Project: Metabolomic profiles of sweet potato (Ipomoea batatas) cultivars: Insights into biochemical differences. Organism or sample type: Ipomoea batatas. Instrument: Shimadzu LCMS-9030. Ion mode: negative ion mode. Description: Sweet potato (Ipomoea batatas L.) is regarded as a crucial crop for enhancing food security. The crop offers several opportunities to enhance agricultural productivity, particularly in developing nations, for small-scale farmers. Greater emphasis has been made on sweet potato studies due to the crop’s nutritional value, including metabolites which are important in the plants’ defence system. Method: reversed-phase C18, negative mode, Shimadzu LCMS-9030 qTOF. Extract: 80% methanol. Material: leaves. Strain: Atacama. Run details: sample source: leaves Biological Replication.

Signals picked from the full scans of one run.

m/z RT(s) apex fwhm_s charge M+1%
705.100 206 1.6e3 5 - -
337.093 206 1.3e3 4 - -
473.098 207 1.6e3 5 - -
561.126 207 1.3e3 4 - -
297.064 207 4.2e3 4 1 15
657.168 207 3.3e3 6 - -
737.195 207 2.7e3 5 1 55
417.103 207 1.2e3 4 - -
488.109 207 1.1e3 9 - -
473.131 207 2.6e3 3 1 27
945.197 207 1.7e3 4 - -
472.101 207 3.2e3 4 - -
466.020 207 1.7e3 5 - -
467.016 207 1.3e3 5 - -
469.129 208 1.1e3 1 - -
697.141 208 1.4e3 3 - -
395.040 208 1.3e3 4 - -
329.054 208 1.2e3 3 - -
693.138 208 1.3e3 1 - -
207.051 208 1.4e3 6 - -
963.246 208 1.3e3 3 - -
305.312 208 1.1e3 3 - -
363.075 209 4.1e3 5 - -
977.222 209 1.7e3 8 - -
468.126 209 1.4e3 4 - -
649.101 209 1.3e3 4 - -
675.161 209 2.2e3 3 1 44
328.055 209 2.2e3 4 - -
305.502 209 1.5e3 4 - -
961.193 209 1.4e3 2 - -
595.131 209 1.2e3 4 - -
225.062 209 2.3e3 19 - -
305.295 209 2.2e3 2 - -
655.112 209 1.7e3 4 - -
306.280 209 1.1e3 5 3 89
225.113 209 1.1e3 5 - -
861.196 209 1.0e3 2 - -
305.701 209 1.6e3 3 - -
305.526 209 1.6e3 3 - -
805.187 209 1.3e3 3 - -
